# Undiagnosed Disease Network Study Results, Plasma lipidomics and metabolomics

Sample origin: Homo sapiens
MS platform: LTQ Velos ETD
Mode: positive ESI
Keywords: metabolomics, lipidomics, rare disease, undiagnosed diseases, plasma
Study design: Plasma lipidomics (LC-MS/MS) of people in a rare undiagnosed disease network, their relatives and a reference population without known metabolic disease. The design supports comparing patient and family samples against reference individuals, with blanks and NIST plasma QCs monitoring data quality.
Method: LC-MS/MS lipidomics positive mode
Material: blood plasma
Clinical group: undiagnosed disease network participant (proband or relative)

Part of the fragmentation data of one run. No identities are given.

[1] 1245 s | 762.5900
No.        MZ         Rel. Int.
1          184.008    100
2          185.043    31
3          186.032    11
4          378.223    14
5          385.310    5
6          744.638    3

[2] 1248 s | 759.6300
No.        MZ         Rel. Int.
1          184.071    100
2          185.085    21
3          186.097    6
4          713.642    2
5          741.608    10

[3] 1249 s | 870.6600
No.        MZ         Rel. Int.
1          773.406    1
2          810.798    3
3          811.827    14
4          812.680    100
5          832.666    13
6          833.682    4
7          852.072    1
8          852.763    4

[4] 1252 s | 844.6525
No.        MZ         Rel. Int.
1          184.063    6
2          468.191    1
3          506.375    2
4          527.652    3
5          562.469    2
6          609.612    2
7          658.619    2
8          659.631    52
9          690.022    4
10         701.021    2
11         701.984    7
12         704.071    2
13         784.692    3
14         785.539    18
15         786.602    100
16         814.524    8
17         826.846    2
18         833.429    2

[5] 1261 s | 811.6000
No.        MZ         Rel. Int.
1          184.031    100
2          185.006    15
3          186.007    1
4          524.366    1
5          525.406    1
6          526.345    1
7          527.302    1
8          605.509    1
9          625.695    1
10         626.585    4
11         627.535    10
12         628.601    4
13         750.637    10
14         751.505    59
15         752.599    28
16         792.718    3
17         793.733    5

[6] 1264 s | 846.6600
No.        MZ         Rel. Int.
1          184.155    23
2          413.392    1
3          482.562    1
4          661.662    3
5          787.652    16
6          788.677    100
7          808.762    20
8          809.853    8
9          828.660    1

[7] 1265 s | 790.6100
No.        MZ         Rel. Int.
1          120.966    7
2          125.000    3
3          127.004    1
4          145.998    1
5          164.008    10
6          184.073    100
7          185.077    39
8          186.078    38
9          187.081    8
10         341.305    3
11         463.218    1
12         627.535    7
13         649.516    28
14         747.494    3

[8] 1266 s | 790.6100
No.        MZ         Rel. Int.
1          184.095    66
2          185.104    24
3          186.082    25
4          187.052    5
5          463.332    2
6          506.360    1
7          627.674    1
8          649.575    100
9          667.579    6
10         731.471    1
11         747.535    98
12         748.239    2

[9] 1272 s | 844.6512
No.        MZ         Rel. Int.
1          184.106    11
2          269.156    2
3          526.386    2
4          552.405    1
5          659.726    12
6          760.688    3
7          785.594    10
8          786.625    100
9          811.980    1

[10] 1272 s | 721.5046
No.        MZ         Rel. Int.
1          184.159    100
2          185.168    14
3          280.314    31
4          379.332    3
5          488.304    4
6          575.610    5
7          578.406    3
8          579.513    6
9          580.837    4
10         596.640    26
11         597.598    10
12         660.678    8
13         661.718    7
14         663.422    13
15         664.578    4
16         702.633    5
17         703.841    5
18         704.682    2

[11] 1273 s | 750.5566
No.        MZ         Rel. Int.
1          125.000    1
2          146.982    7
3          179.114    1
4          184.073    68
5          185.077    12
6          186.077    3
7          268.836    1
8          387.290    3
9          439.207    2
10         495.266    57
11         529.007    1
12         551.329    100
13         604.539    2
14         607.391    68
15         625.528    1
16         626.517    2
17         662.180    1
18         663.455    16

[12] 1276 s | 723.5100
No.        MZ         Rel. Int.
1          184.065    14
2          186.084    5
3          576.637    4
4          577.645    3
5          578.927    2
6          598.629    26
7          599.563    37
8          600.462    2
9          604.171    2
10         607.486    6
11         608.455    8
12         625.624    26
13         663.502    34
14         664.482    100
15         665.169    2
16         679.626    2
17         696.627    3
18         705.808    6
